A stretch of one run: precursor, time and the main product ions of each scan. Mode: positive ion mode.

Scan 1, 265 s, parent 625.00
+++, > 40 %: m/z 166.1229,184.1336,208.1126,284.2228,311.1831,421.2411,569.3144,597.2733,620.3979
++, 10–40 %: m/z 114.0921,149.0234,202.1449,296.1481,347.2036,363.0691,422.2566,435.2200,465.2667,479.2471,593.3540,607.3687,621.4026

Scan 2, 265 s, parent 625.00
+++, > 40 %: m/z 166.1228,184.1336,208.1126,284.2228,311.1835,421.2407,435.2205
++, 10–40 %: m/z 112.1124,114.0919,149.0238,202.1441,273.1678,296.1472,347.2035,363.0682,449.3092,465.2655,479.2466,569.3148,597.2735,607.3683,620.3976

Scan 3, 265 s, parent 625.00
+++, > 40 %: m/z 184.1334,311.1833,421.2413,435.2202
++, 10–40 %: m/z 91.0547,112.1125,114.0919,166.1228,208.1128,227.0603,262.1806,273.1676,284.2224,296.1480,312.1876,347.2046,363.0695,422.2462,449.3091,465.2666,479.2469,607.3690

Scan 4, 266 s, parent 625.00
+++, > 40 %: m/z 311.1832,421.2412,435.2204
++, 10–40 %: m/z 91.0542,112.1123,114.0921,115.0541,184.1333,201.0475,208.1134,227.0589,262.1799,273.1679,279.0953,312.1881,347.2026,422.2455,449.3100,465.2667,479.2464,593.3570,607.3696

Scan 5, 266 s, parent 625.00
+++, > 40 %: m/z 311.1838,421.2415,435.2209,449.3098,465.2676
++, 10–40 %: m/z 91.0547,112.1128,114.0919,201.0486,208.1128,273.1679,279.0945,285.1248,312.1871,347.2049,422.2451,436.2261,449.2009,451.2527,479.2469,593.3579,607.3685

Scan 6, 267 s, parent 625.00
+++, > 40 %: m/z 311.1833,421.2417,435.2207,449.3095,465.2667
++, 10–40 %: m/z 91.0546,112.1127,114.0920,157.1338,172.0869,198.0665,243.0886,273.1683,285.1240,347.2041,422.2452,449.2021,479.2470,493.2275,593.3590,607.3685,619.3683

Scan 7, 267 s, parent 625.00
+++, > 40 %: m/z 311.1836,421.2417,435.2207
++, 10–40 %: m/z 91.0547,112.1127,114.0919,157.1344,172.0872,198.0668,201.0485,243.0879,273.1677,279.0953,285.1249,347.2043,422.2460,449.2008,449.3091,465.2665,479.2471,607.3682,619.3673

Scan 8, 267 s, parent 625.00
+++, > 40 %: m/z 311.1834,421.2411,435.2206
++, 10–40 %: m/z 84.9600,91.0544,112.1124,114.0915,172.0870,198.0671,201.0481,243.0886,273.1682,279.0951,347.2035,361.1833,414.3320,422.2444,449.2027,449.3082,479.2484,493.2269,607.3669

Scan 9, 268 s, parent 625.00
+++, > 40 %: m/z 311.1831,421.2409,435.2203
++, 10–40 %: m/z 84.9605,91.0546,112.1125,114.0920,172.0873,198.0670,201.0478,243.0879,271.1071,273.1679,279.0954,347.2036,361.1830,375.1973,414.3313,422.2442,449.2007,449.3093,607.3677

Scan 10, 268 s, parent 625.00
+++, > 40 %: m/z 273.1684,311.1834,421.2412,435.2210
++, 10–40 %: m/z 84.9604,91.0546,112.1128,114.0921,172.0870,198.0669,201.0480,243.0892,256.0854,271.1081,279.0937,347.2036,361.1829,414.3327,422.2454,449.2014,449.3082,607.3675

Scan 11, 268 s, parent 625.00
+++, > 40 %: m/z 273.1678,311.1835,421.2414,435.2206
++, 10–40 %: m/z 84.9602,91.0552,112.1128,114.0918,201.0482,202.1595,256.0858,271.1075,335.1106,347.2041,395.2905,413.3007,414.3316,422.2463,449.2007,449.3101,607.3675,619.3682

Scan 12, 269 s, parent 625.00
+++, > 40 %: m/z 273.1682,311.1837,421.2411,435.2203,613.3390
++, 10–40 %: m/z 84.9601,91.0544,105.0707,112.1129,114.0917,201.0481,271.1081,335.1113,347.2040,361.1848,395.2912,413.3015,422.2468,449.2009,449.3091,607.3674,619.3687

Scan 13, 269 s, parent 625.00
+++, > 40 %: m/z 273.1679,421.2411,435.2202,613.3405
++, 10–40 %: m/z 91.0548,105.0705,112.1124,114.0919,201.0482,296.1494,311.1834,335.1106,347.2030,395.2912,413.3007,422.2461,436.2242,449.2001,449.3084,607.3680,614.3438,619.3666

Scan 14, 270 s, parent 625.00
+++, > 40 %: m/z 421.2412,613.3405
++, 10–40 %: m/z 273.1679,311.1835,413.3010,422.2452,435.2204,614.3441
+, ≤ 10 %: m/z 91.0548,112.1125,114.0919,133.0866,201.0478,335.1106,395.2906,426.2644,436.2250,449.1998,591.3589,607.3668,608.3799,615.3469

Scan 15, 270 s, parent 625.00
+++, > 40 %: m/z 613.3409
++, 10–40 %: m/z 273.1678,296.2015,421.2411,435.2205,614.3448
+, ≤ 10 %: m/z 91.0547,133.0865,177.1133,274.1716,297.2043,311.1835,335.1127,413.3009,422.2450,436.2259,449.2011,479.2476,591.3599,607.3672,608.3828,615.3459

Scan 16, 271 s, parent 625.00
+++, > 40 %: m/z 296.2012,613.3405
++, 10–40 %: m/z 273.1675,297.2047,421.2408,435.2201,614.3439
+, ≤ 10 %: m/z 114.0914,133.0871,177.1125,208.1122,209.1179,274.1715,311.1833,340.2285,413.3011,422.2445,479.2473,591.3587,608.3830,613.5912,615.3459

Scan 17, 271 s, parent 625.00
+++, > 40 %: m/z 296.2013,613.3403
++, 10–40 %: m/z 273.1677,297.2042,421.2408,614.3442
+, ≤ 10 %: m/z 114.0915,133.0865,177.1128,208.1130,209.1172,264.1744,274.1708,281.1779,311.1832,413.3002,422.2452,435.2205,591.3585,608.3841,613.5909,615.3453

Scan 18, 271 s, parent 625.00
+++, > 40 %: m/z 296.2014,613.3408
++, 10–40 %: m/z 273.1678,297.2046,614.3446
+, ≤ 10 %: m/z 89.0600,114.0916,133.0870,177.1128,194.0968,208.1127,264.1751,281.1778,298.2079,311.1836,413.3012,421.2409,435.2210,591.3588,608.3846,613.5914,615.3464

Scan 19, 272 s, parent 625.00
+++, > 40 %: m/z 296.2012,613.3409
++, 10–40 %: m/z 273.1677,297.2046,614.3451
+, ≤ 10 %: m/z 89.0600,114.0919,133.0870,177.1125,194.0968,208.1130,264.1748,281.1778,311.1828,395.2901,413.3014,421.2409,591.3583,592.3624,608.3846,615.3517,616.3489

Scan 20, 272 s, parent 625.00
+++, > 40 %: m/z 613.3409
++, 10–40 %: m/z 296.2014,614.3444
+, ≤ 10 %: m/z 89.0601,114.0918,133.0867,177.1124,194.0975,264.1749,273.1680,281.1772,297.2047,311.1836,377.2802,395.2903,413.3020,591.3594,592.3624,608.3855,615.3497,616.3500

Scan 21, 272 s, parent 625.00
+++, > 40 %: m/z 613.3408
++, 10–40 %: m/z 296.2014,614.3442
+, ≤ 10 %: m/z 89.0601,114.0919,133.0869,177.1123,273.1678,297.2045,311.1835,359.2686,360.2557,377.2792,395.2908,396.2930,411.2856,413.3008,591.3591,592.3636,608.3852,613.5911,615.3459

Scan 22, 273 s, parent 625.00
+++, > 40 %: m/z 613.3412
++, 10–40 %: m/z 296.2014,377.2804,395.2908,413.3016,614.3448
+, ≤ 10 %: m/z 114.0920,133.0877,205.0811,271.1704,273.1679,289.1816,294.1855,297.2033,311.1839,359.2691,360.2560,378.2789,391.2109,396.2936,591.3599,615.3472

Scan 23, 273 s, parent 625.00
+++, > 40 %: m/z 395.2902,613.3408
++, 10–40 %: m/z 114.0917,205.0802,269.1897,273.1675,294.1856,296.2010,311.1826,359.2686,360.2556,377.2795,391.2095,396.2934,413.3009,449.3090,614.3441
+, ≤ 10 %: m/z 91.0543,220.1717,271.1694,378.2779,421.1112

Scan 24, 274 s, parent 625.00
+++, > 40 %: m/z 205.0802,269.1901,273.1682,377.2795,391.2100,395.2906,413.3008,613.3406
++, 10–40 %: m/z 91.0541,114.0917,162.1280,220.1702,251.1792,294.1855,311.1837,337.2101,360.2558,396.2944,421.1126,436.2779,449.3094,523.2729

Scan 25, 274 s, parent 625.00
+++, > 40 %: m/z 162.1281,220.1707,269.1901,273.1679,391.2101,395.2909,421.1112,449.3098
++, 10–40 %: m/z 114.0919,149.0236,205.0807,251.1796,266.1758,287.2009,294.1861,311.1827,337.2099,377.2799,413.3006,436.2790,523.2726,621.3834

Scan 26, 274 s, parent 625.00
+++, > 40 %: m/z 114.0918,162.1281,220.1706,273.1681,311.1834,391.2101,421.1112,449.3094,621.3831
++, 10–40 %: m/z 91.0546,105.0709,112.1127,149.0237,205.0812,266.1751,269.1901,296.1482,337.2097,395.2914,413.3016,436.2783,523.2730

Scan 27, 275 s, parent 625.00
+++, > 40 %: m/z 273.1678,296.1475,391.2113,421.1110,449.3094,621.3830
++, 10–40 %: m/z 91.0543,112.1129,114.0919,149.0236,162.1281,220.1704,311.1830,395.2910,413.3008,436.2784,450.3116,465.2682,479.2460,523.2739,619.3678,622.3866

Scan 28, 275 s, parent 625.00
+++, > 40 %: m/z 273.1678,296.1483,449.3095,621.3829
++, 10–40 %: m/z 91.0548,112.1124,114.0919,149.0240,201.0481,208.1129,279.0946,311.1835,351.1790,395.2893,413.3012,421.1109,465.2674,479.2471,523.2725,527.4174,619.3671,622.3853

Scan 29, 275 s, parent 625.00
+++, > 40 %: m/z 296.1478,395.2904,413.3008,465.2664,621.3834
++, 10–40 %: m/z 91.0544,112.1124,114.0917,273.1674,311.1830,351.1794,377.2792,414.3226,421.1115,449.3094,479.2461,509.2928,523.2734,527.4172,535.3472,619.3674,622.3869

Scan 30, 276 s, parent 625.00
+++, > 40 %: m/z 377.2797,395.2905,413.3011,465.2665,479.2464,621.3835
++, 10–40 %: m/z 91.0546,112.1123,114.0922,201.0483,296.1482,311.1830,351.1788,360.2542,378.2767,396.2937,414.3290,421.1113,509.2930,523.2722,619.3668,622.3868

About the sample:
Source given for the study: cover crops
Sample: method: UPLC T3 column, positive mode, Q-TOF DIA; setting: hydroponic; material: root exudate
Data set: CoverCrop RootExudates LCMS/MS DIA
